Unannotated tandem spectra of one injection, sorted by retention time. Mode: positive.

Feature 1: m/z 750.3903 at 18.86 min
709.3840 100
711.3804 73
710.3802 60
712.3796 42
577.5193 16
577.4572 13
427.3143 11
519.3857 11
746.4167 11
175.8439 11
582.4277 10
251.1593 10
339.1670 10
693.3386 10
320.1779 10
173.0730 9
314.2120 9
627.3334 9
157.0893 9
301.9329 9
441.2971 9
569.3738 9
683.4940 9
709.4860 9
709.1716 9
419.1780 9
216.1590 8
293.1304 8

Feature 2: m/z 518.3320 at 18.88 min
515.3476 100
516.3550 56
446.3033 28
254.1333 26
507.2961 25
515.5060 25
166.1062 25
395.2230 24
507.3613 23
246.1472 22
507.8633 22
482.2922 20
516.5414 20
173.0862 20
206.9736 19
320.2600 19
477.3003 19
406.2195 19
503.4124 19
485.3656 18
320.1746 18
415.3646 18
486.5327 18
298.1786 17
301.1278 17
444.3208 17

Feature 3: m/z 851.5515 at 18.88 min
849.7367 100
849.5979 98
215.1478 95
808.0063 91
415.2794 81
189.1406 78
293.1681 75
166.1241 72
226.9511 72
342.7285 72
423.2101 72
518.3253 70
809.0162 70
843.8780 70
850.0272 70
848.6259 67
420.1814 66
497.3262 64
513.1272 64
565.5054 64
825.2885 64
222.1730 62
399.3011 62
809.7693 62
836.4531 62
355.0561 61
491.3828 61
577.4576 58

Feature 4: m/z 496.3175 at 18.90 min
455.3116 100
456.3135 52
446.7915 42
494.5719 41
373.7098 37
243.1463 37
476.3922 34
139.1104 33
494.2552 32
414.8499 32
349.8846 30
486.3364 30
228.2304 29
91.0495 28
362.2255 28
457.3209 28
453.3448 27
373.2059 27
463.3200 27
494.2995 27
494.5296 27
283.1842 26
324.1725 25
407.3478 25
455.1180 25
494.3604 25
326.9665 24
445.0598 24

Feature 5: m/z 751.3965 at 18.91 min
709.3808 100
711.3822 36
710.3774 17
749.5048 17
712.3633 13
735.9272 10
694.3596 9
629.6845 8
747.5411 7
577.4771 7
712.5630 7
693.3434 7
312.1167 6
709.4689 6
627.6135 6
355.2926 6
616.6371 6
707.1117 6
129.9830 6
165.1636 6
503.3145 6
523.2083 6
569.3223 6
711.2620 6
700.5956 6
748.4965 6
465.3745 5
125.0230 5

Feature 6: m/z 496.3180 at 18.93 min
455.3146 100
485.3403 86
217.1052 82
455.8310 77
454.9560 74
428.8050 73
489.3990 73
335.2999 69
459.3308 69
493.2019 69
494.1218 69
349.1957 68
358.3450 66
399.2372 66
283.1740 65
494.3873 65
494.3209 63
318.2150 61
362.7214 61
494.5336 61
267.2762 60
277.2300 60
395.1989 60
456.3205 60
407.2789 58
447.2454 58
179.1399 56
186.0654 56

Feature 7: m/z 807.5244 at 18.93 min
146.1154 100
805.5995 38
375.2846 38
552.5635 28
376.3033 27
147.1163 26
657.5808 25
349.1994 24
376.2707 24
714.4495 24
380.2169 24
197.0754 23
625.5220 22
251.1467 22
441.2840 22
507.1478 22
300.7236 21
587.5353 21
804.5720 20
198.1498 19
252.1570 19
391.2993 19
751.6953 19
804.6115 19
331.2593 19
384.2756 19
453.3230 19
661.5065 19

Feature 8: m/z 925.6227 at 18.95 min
922.0108 100
923.0057 30
261.1251 18
678.9589 6
371.9299 6
789.9970 6
235.2290 5
259.1167 5
858.3301 5
175.9865 5
228.9102 5
262.1436 5
317.1295 5
610.8524 5
663.4277 4
565.9310 4
454.0777 4
497.3525 4
502.4033 4
199.1485 4
469.2751 4
677.9532 4
913.5016 4
296.0615 4
499.3786 4
846.1050 4
178.9988 4
447.8138 4

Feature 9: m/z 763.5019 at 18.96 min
763.5123 100
759.8428 16
164.0806 13
109.1005 12
682.4850 12
421.2181 12
438.4288 12
165.1609 11
211.0017 10
495.8001 10
539.3098 10
309.1695 10
150.1332 9
469.3109 9
331.1398 9
547.4197 9
625.4703 9
717.7358 9
613.4426 9
760.5428 8
760.7213 8
761.4726 8
741.6337 8
562.8669 7
551.3225 7
761.6022 6

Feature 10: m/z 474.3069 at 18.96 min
471.3286 100
351.6922 46
217.1665 36
431.0914 34
164.9818 33
254.1459 32
255.1400 32
443.9388 32
149.0547 31
344.1594 31
107.0458 29
351.2034 28
471.2809 28
267.1559 25
261.1649 25
327.9782 25
375.2808 25
472.3433 23

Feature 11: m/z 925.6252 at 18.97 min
922.0137 100
923.0148 20
924.0099 9
677.9817 8
923.7530 5
489.4310 5
141.0611 5
922.8337 5
923.8490 5
371.1716 5
517.0625 5
890.7036 5
742.5734 5
565.9702 4
350.9803 4
465.3748 4
791.0045 4
223.2040 4
623.4722 4
643.0507 4
263.1280 4
319.9294 4
445.2240 4
454.9443 4
516.4200 4
459.2039 3
656.5874 3
750.9277 3

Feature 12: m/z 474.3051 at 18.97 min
471.3260 100
166.0949 87
471.8464 72
268.9488 69
362.2296 69
448.1223 69
463.2999 68
340.0370 64
249.1828 63
351.1967 63
429.7379 63
336.9756 58
471.2823 58
472.2443 58
68.9740 57
379.1977 57
468.0752 57
472.3276 57
396.0312 54
472.3740 51
226.9425 50
472.4778 50
337.1510 49

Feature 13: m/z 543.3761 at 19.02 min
441.2848 100
540.7585 96
541.3527 96
490.7659 92
541.4255 92
369.1567 90
317.2825 88
541.8467 88
487.8865 86
405.2017 78
365.0191 76
469.3290 76
146.1292 74
405.1135 74
497.3704 74
522.5168 74
173.0812 71
350.0784 71
338.4093 69

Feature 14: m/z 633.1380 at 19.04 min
631.4370 100
373.0980 47
371.1027 28
372.0998 25
173.0761 24
223.0591 24
446.1235 21
297.0827 20
357.0736 20
374.0977 20
364.2287 18
110.9170 15
631.0493 15
176.1163 15
577.4655 15
240.1947 14
514.6169 14
194.2250 14
630.3945 13
269.9878 13
300.0701 13
356.0722 13
360.0207 13
375.1197 13
378.9265 13
477.3489 13
225.0395 12
305.0230 12

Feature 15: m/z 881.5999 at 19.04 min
217.1019 100
455.3112 30
309.2262 11
219.1487 10
327.2368 10
445.2828 10
879.5989 10
223.1775 9
136.9452 9
200.8096 9
879.5120 9
598.9193 9
300.2723 8
464.3192 8
182.0961 8
384.2297 8
590.7108 8
613.5377 8
793.8155 8
219.1104 8
428.3610 8
715.5742 8
711.7511 7
858.7753 7
877.8128 7
218.1055 7
455.2620 7
615.4076 7

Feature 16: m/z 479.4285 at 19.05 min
321.3211 100
461.4255 80
462.4289 71
441.2928 56
421.3588 46
225.1294 38
125.1055 35
208.8739 27
465.8645 26
461.3646 25
164.1141 22
474.4138 22
251.2324 22
236.9850 21
421.9383 20
477.3280 20
315.1413 20
347.3208 20
225.1528 20
239.1450 20
373.1986 20
423.3788 20
256.2592 19
422.3595 19
477.2803 19
322.3293 18
229.9267 17
436.1863 17

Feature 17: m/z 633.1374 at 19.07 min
631.4404 100
373.1024 42
223.0678 41
357.0704 29
356.0764 25
372.1005 24
587.4593 21
398.1768 20
209.0378 20
115.0571 19
300.0550 19
373.9332 19
192.9732 19
299.0712 19
616.4792 19
301.0677 18
447.1025 18
288.0112 18
463.1874 18
480.2842 17
584.4769 17
149.1474 17
425.4984 17
436.3690 17
167.1778 16
282.0434 16
372.2339 16
500.3140 16

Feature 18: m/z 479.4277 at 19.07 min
461.4269 100
462.4307 63
421.3619 38
477.3898 34
464.4434 29
477.4273 21
316.1631 21
215.1393 20
337.2495 20
477.1356 20
225.1376 19
441.2964 19
389.3025 19
411.3064 18
420.3818 17
327.8454 17
179.0763 17
442.2878 17
140.0629 16
209.1069 16
169.0850 16
400.6909 16
322.3216 15
356.2614 15
181.9537 15
321.3224 15
462.1471 15
477.2943 15

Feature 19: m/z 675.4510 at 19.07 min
173.0812 100
673.5325 99
495.9561 68
469.1479 64
269.0694 63
672.8489 63
422.3020 62
470.0235 59
532.2480 58
152.0761 57
387.2356 56
579.7563 56
644.4897 56
672.4308 56
329.1874 53
629.4529 53
661.6613 52
435.9658 51
369.2829 49
596.9868 49
657.4952 49
671.5846 49
673.4312 49
519.0103 48
579.7036 47
244.1530 46
612.9311 46
672.2089 44

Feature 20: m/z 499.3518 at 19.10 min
499.3582 100
455.3133 22
457.3113 12
497.3960 11
456.3245 10
496.3009 9
303.2245 8
298.0651 8
257.1151 8
315.2114 8
444.8244 8
365.2316 7
443.2935 7
355.2773 7
497.3172 7
370.8638 7
134.9954 7
397.6721 7
153.1628 7
333.2404 6
347.1830 6
305.2589 6
439.2754 6

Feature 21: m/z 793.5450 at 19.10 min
455.3215 100
456.3031 97
291.9391 69
210.9961 61
250.9923 61
477.9615 61
365.2620 57
545.2427 57
581.9190 57
371.2012 53
791.8750 53
461.1501 52
505.8357 52
383.2971 51
389.1881 51
522.4388 51
601.4197 50
619.9317 49
791.3871 49
407.1908 48
711.4064 47
379.2988 45
708.9330 45
185.1977 44
401.9105 44
501.3780 44
643.8878 44
163.0015 43

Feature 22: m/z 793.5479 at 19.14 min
261.1974 100
791.5241 98
556.3090 89
556.7833 89
399.2060 86
176.1284 84
791.6796 84
264.1781 82
707.9535 82
351.7188 81
175.1322 79
426.2869 77
775.6939 76
373.3174 74
157.1170 73
261.1201 73
353.1237 73
371.1715 73
410.7534 73
457.3074 73
577.4580 73
646.4110 73
277.0648 71
286.8570 71
482.2794 71
737.5426 71
789.7249 71
792.0045 71

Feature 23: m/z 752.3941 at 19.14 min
711.3807 100
709.3782 100
710.3824 75
749.5314 64
712.3803 54
750.5472 43
305.8785 12
693.3529 12
680.3712 12
709.2834 11
749.6392 11
713.3831 11
236.9940 10
651.4814 10
185.0814 9
750.7744 9
461.3044 9
646.5122 9
139.1104 9
235.1011 9
321.1371 8
706.2175 8
683.4638 8
749.9511 8
175.1349 8
317.9669 8
749.8802 8
659.3433 8

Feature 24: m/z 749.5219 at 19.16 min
709.3812 100
711.3760 58
710.3836 33
712.3829 16
713.3879 13
687.2785 8
708.1643 8
455.3115 8
747.6140 7
184.0727 7
577.4794 6
747.5597 6
223.0939 6
674.5488 6
747.6995 6
695.3426 5
244.1531 5
442.3099 5
473.1789 5
185.0788 5
593.3257 5
236.1370 5
272.1965 5
163.1466 5
329.1370 5
611.4785 5
747.4971 5
269.0989 5

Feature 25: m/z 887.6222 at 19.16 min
455.3121 100
456.3142 23
375.3317 12
422.3103 11
885.7858 10
161.1065 10
413.3030 10
320.2854 10
241.1055 10
127.1082 9
469.2943 9
861.9510 9
225.0036 9
478.4235 9
262.2086 9
386.2376 9
440.9129 9
293.1940 9
338.0982 9
479.3382 9
799.5681 9
455.1268 9
219.1280 8
457.3155 8
725.3560 8
373.8640 8
572.5710 8
715.4515 8

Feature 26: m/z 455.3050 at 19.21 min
191.1525 100
419.3456 91
432.8625 83
452.8023 82
304.9706 80
453.3300 75
453.8026 75
438.3834 72
179.1455 71
317.0979 71
263.2020 69
452.4298 69
453.3777 69
329.1656 68
427.3065 68
437.3880 66
453.2238 65
286.0855 63
302.7227 63
417.0175 63
79.0574 62
383.3051 62
432.6554 62
156.8975 60
353.2658 60
438.3042 57
132.9704 55
378.4612 55

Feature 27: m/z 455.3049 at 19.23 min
135.1040 100
447.7043 98
371.1646 94
372.1756 82
173.0756 77
177.1104 77
312.9185 75
141.1199 74
283.9815 72
453.2987 72
407.0018 71
411.8709 71
202.9783 69
365.1248 69
303.2347 68
429.1966 68
452.2853 66
452.8056 66
453.0688 66
107.9683 65
217.1022 65
266.8827 65
414.0794 65
452.5013 65
344.0744 63
376.1179 63
420.3402 63
392.4301 62

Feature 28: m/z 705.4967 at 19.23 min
702.5739 100
703.4726 72
319.1743 67
618.4465 66
577.4499 65
577.5002 63
455.3070 60
157.1193 57
274.2357 51
286.8532 51
371.1566 51
222.1461 50
428.3311 50
539.5038 50
639.0027 50
329.3060 48
336.2043 48
570.3763 48
582.3845 48
109.1192 46
660.2682 46
252.2582 45
330.0396 45
701.5242 45
493.0119 44
496.6513 44
672.0424 44
466.4521 43

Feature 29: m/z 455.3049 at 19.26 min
453.2994 100
195.8812 90
439.4042 89
246.2219 79
394.3405 77
453.3582 73
413.2603 71
452.7937 70
430.1164 68
303.8448 66
348.0880 64
437.4247 63
46.9056 62
243.9254 60
336.8906 60
346.0338 59
224.2066 56
329.1686 56
390.0402 56
247.1347 55
298.2744 55
419.3775 55
438.4082 55
439.7645 53
396.3391 52
418.3591 52
432.6629 52
452.2414 52

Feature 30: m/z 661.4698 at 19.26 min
217.1031 100
495.2616 89
293.2018 69
175.1003 61
607.4103 61
279.0024 56
283.1703 56
557.4492 56
578.4747 56
171.9618 52
368.3417 52
309.2743 51
521.4059 51
331.2120 50
439.1990 50
646.5919 50
309.2323 49
577.4676 48
243.1738 46
557.5432 46
658.9643 46
244.1618 45
307.3033 45
339.3024 45
652.4711 45
288.2436 44
416.6672 44
551.3241 44

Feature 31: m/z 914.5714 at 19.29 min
455.3116 100
455.2756 85
456.3145 68
553.3923 61
677.9378 58
173.1150 56
317.1295 52
541.3873 52
270.1933 51
356.9149 51
912.5888 51
911.5767 50
911.8540 50
300.1373 49
279.2787 48
501.3066 47
388.7405 45
329.1653 43
725.1779 42
753.6177 42
911.7913 42
282.0329 41
830.9644 41
434.1841 40
481.3797 40
330.1772 39
686.3854 39
228.1701 38

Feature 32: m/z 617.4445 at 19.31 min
615.4355 100
362.8774 89
273.1824 87
413.2906 73
149.0404 71
173.0785 71
284.8716 70
337.1654 68
523.6456 68
325.2162 67
469.2997 67
614.5828 67
263.2378 65
431.7701 65
457.3373 65
601.6107 63
174.0724 62
193.0588 62
285.2446 62
614.7457 62
615.5546 60
537.5140 59
599.4889 59
595.4168 57
314.2654 56
495.3400 56

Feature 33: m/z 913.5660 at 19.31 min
455.3162 100
911.5728 52
280.8946 45
481.3601 44
116.9802 41
249.1198 39
148.1233 38
191.0645 35
397.2717 34
678.9029 34
484.3142 33
869.6931 33
291.7285 32
465.2887 31
208.9120 31
911.6353 30
457.3643 29
178.9937 28
461.2061 28
725.6772 28
483.3116 27
150.9197 27
256.9557 27
374.2256 27
507.4759 27
649.4154 27
248.1281 26
292.9264 26

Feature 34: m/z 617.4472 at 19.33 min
173.0793 100
614.5114 93
469.2747 77
80.1122 69
460.2961 66
247.1634 64
222.1346 63
411.9120 63
575.3890 58
217.1098 57
526.3317 57
175.1375 56
434.3672 56
187.0933 55
227.2003 52
301.0521 52
237.0094 51
282.9700 51
614.4052 51
615.3578 51
519.2642 50
371.1594 49
416.3879 49
537.4818 49
284.8984 46
544.8948 46
559.5060 46
581.0077 46

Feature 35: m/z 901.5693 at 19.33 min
897.7799 100
441.3010 67
899.8769 60
287.1774 59
853.6844 58
463.4701 56
897.5631 51
261.1266 49
168.9711 48
303.9357 48
411.3628 48
569.3510 48
321.9652 47
245.0744 45
260.9337 45
333.0991 45
439.2967 45
543.3441 44
323.1878 43
480.3320 43
481.3665 43
767.3791 43
263.7739 41
470.3014 41
555.3893 41
837.5997 41
202.9843 40
461.4185 40

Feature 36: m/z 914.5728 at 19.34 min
455.3162 100
482.3626 86
483.3423 73
910.7078 69
426.9201 66
911.5933 63
371.1632 57
456.3054 56
912.5918 51
912.8270 51
177.1081 50
424.9607 50
777.5744 50
235.1591 49
483.4123 49
167.1134 48
272.1898 46
498.2592 46
365.1445 44
375.3084 44
563.9686 44
173.1545 43
350.2497 42
788.6306 42
341.2454 41
426.3322 41
499.3216 41
911.8615 41

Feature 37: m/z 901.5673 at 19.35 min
455.3099 100
469.2890 84
834.3827 52
897.6348 41
320.3280 40
411.1852 38
481.3518 37
299.8687 37
430.2494 37
175.1270 36
747.7235 36
235.1561 35
115.0721 35
302.6947 35
617.5569 35
129.9853 34
127.0375 33
418.2664 33
540.9851 33
816.6151 33
860.5604 33
887.6464 33
469.5345 32
470.3031 32
676.1260 31
818.7608 31
713.3019 30
888.0438 30

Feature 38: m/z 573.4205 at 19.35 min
173.0744 100
570.5436 83
553.4467 68
484.4456 66
328.2094 64
219.9862 63
571.8994 63
293.1411 62
291.0728 59
211.0859 57
345.3425 57
556.7880 57
424.9483 55
419.6556 54
492.4162 54
257.0547 53
466.2982 53
517.3202 51
312.9964 50
515.3031 50
312.3770 49
402.9610 49
487.3018 49
223.0938 47
529.2628 47
571.4064 46
571.4742 39

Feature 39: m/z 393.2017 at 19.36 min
393.2065 100
149.0250 10
126.9757 9
329.8883 9
168.1003 9
182.0289 9
338.2517 8
142.9371 8
371.1862 7
167.0337 6
390.2140 6
176.8883 6
313.1162 6
179.1429 6
278.1127 6
379.3167 6
317.2805 6
313.1655 5
391.1905 5

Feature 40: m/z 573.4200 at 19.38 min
571.4290 100
173.0742 78
159.1392 64
129.9920 61
570.3290 60
293.9694 55
461.7999 50
570.6116 50
181.9562 49
570.8996 48
182.9509 45
467.2264 45
294.1435 44
313.2708 43
514.0969 43
389.0315 42
421.2427 42
187.9981 39
422.2319 39
351.1476 38
385.9475 38
477.3132 37
288.9337 36
318.1654 36
344.1928 36
423.2592 36

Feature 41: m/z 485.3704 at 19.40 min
485.3765 100
250.9795 6
146.1193 5
357.4337 5
325.8441 5
483.2659 5
115.1146 5
247.1473 5
482.5585 5
441.2983 5
424.9722 5
428.0592 5
443.3011 5
483.3127 5
469.2515 5
258.3035 5
468.7763 5
483.4465 5
255.2162 5
349.1845 5
482.4536 5
217.1022 5
283.1771 4
439.3585 4
465.0475 4
276.2102 4
288.1187 4
219.9887 4

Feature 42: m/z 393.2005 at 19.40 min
393.2060 100
335.2233 7
391.2146 7
308.2707 7
242.0299 6
308.1099 6
173.0718 6
229.9201 6
214.2260 5
230.1857 5
247.8769 5
307.1743 5
311.1113 5
167.0282 5
235.1129 5

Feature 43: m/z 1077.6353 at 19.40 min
1077.6510 100
901.5834 17
413.3021 11
1073.8844 8
217.0996 8
620.6857 8
218.0975 8
337.1209 7
492.3977 7
614.4041 7
616.5818 7
356.0804 7
411.2952 7
1072.9789 7
150.1356 7
315.1864 7
615.5937 6
668.5126 6
900.8045 6
1049.5321 6
510.1913 6
469.2634 6
499.3785 6
811.7059 6
913.6046 5
902.5684 5
1075.7473 4
1074.6803 4

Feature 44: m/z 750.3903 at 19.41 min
709.3766 100
710.3843 60
711.3807 50
712.3796 35
695.3481 11
509.3150 10
713.3839 10
330.7342 9
199.1429 9
325.1582 9
325.3054 9
467.3200 9
415.2750 9
397.3305 9
52.9461 8
349.1324 8
445.2691 8
184.0969 8
437.7746 8
747.7277 8
239.1249 8
714.3909 8
390.1111 8
556.9984 8
153.1676 7
200.9982 7
568.9274 7
413.2171 7

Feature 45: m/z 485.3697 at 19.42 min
483.3411 100
441.2781 76
133.9798 72
411.7338 71
173.0768 69
201.1281 66
468.7549 65
387.2389 63
183.1044 61
390.4652 59
482.3795 57
483.2524 53
324.3083 52
141.0797 51
437.1920 49
482.8211 49
182.9967 48
265.9568 48
334.9028 48
469.3498 47
322.3292 46
155.0033 45
383.2697 45
421.2468 45
434.3541 45
457.8051 45
482.5281 45
217.1668 43

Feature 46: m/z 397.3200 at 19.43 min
395.2031 100
383.9325 94
137.1337 91
347.7876 83
307.7503 81
328.4074 80
395.2362 80
330.7669 77
379.3094 69
357.1442 66
311.1360 64
321.2866 64
381.3158 58
139.9967 56
224.1412 56
257.1597 56
360.2768 56
372.2295 55
394.2162 53

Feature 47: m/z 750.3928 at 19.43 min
709.3782 100
711.3784 56
710.3778 51
712.3804 21
709.0865 8
218.1123 8
184.0782 7
696.3459 7
746.5638 7
185.1299 7
455.3067 7
590.5789 7
706.0951 7
713.3926 7
499.4321 6
572.7844 6
585.6170 6
694.3641 6
697.3375 6
163.1438 6
592.5347 6
716.5261 6
731.6562 6
709.0017 6
389.1566 6
371.2816 6
421.1855 6
438.7832 6

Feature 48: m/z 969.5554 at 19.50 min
901.5825 100
902.5857 37
969.5657 27
967.6817 15
541.3040 11
952.9122 10
967.7826 10
603.5184 10
904.5884 10
372.1489 9
827.9205 9
903.5980 9
301.2037 9
567.4522 9
907.0105 9
643.5392 9
681.3477 9
699.3627 9
670.6040 8
967.8886 8
965.8614 8
966.3845 8
225.0451 8
305.1998 8
650.4143 8
660.3657 8
283.2878 8
918.7612 7

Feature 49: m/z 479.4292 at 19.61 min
479.4364 100
461.4247 51
125.1057 19
463.4295 16
225.1420 13
421.3610 11
422.3620 10
256.2647 10
462.4247 8
316.2867 8
477.3286 7
389.3492 7
221.1536 6
319.3062 6
460.9921 6
168.9193 6
462.5575 6
228.0560 6
362.4299 6
459.4235 6
461.1630 6
321.3324 6
441.2954 6
209.2160 6
476.4224 6
198.1640 5
282.1768 5
389.2589 5

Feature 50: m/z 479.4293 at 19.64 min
461.4274 100
321.3278 60
421.3625 53
462.4398 41
125.1067 33
477.3609 27
441.2935 24
462.4104 24
249.2329 18
437.2383 17
322.3363 17
151.1472 17
442.2719 16
459.2760 16
422.3550 16
217.1029 16
421.3085 16
425.2109 16
340.8888 14
355.2571 14
459.3443 14
265.1431 14
463.3115 14
463.4365 14
434.4127 14
173.0837 13
340.3084 13
197.0533 13

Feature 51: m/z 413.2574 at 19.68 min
411.3111 100
301.1437 50
371.1622 44
317.3067 30
111.1474 29
259.8990 27
207.0422 26
235.2320 26
272.8629 26
319.8147 25
357.1328 25
410.1721 24
189.0447 23
404.0438 23
302.1440 22
328.9305 22
146.1253 22
410.3737 22
411.6529 22
59.0721 21
235.9652 21
323.9033 21
352.2299 21
321.8468 20
389.1840 20
356.1480 19
123.0191 18
177.1316 18

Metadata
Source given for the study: Microbial and fungal isolates from lichen
MS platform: maXis
Sample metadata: material: agar culture extract
Study: Lichen isolates
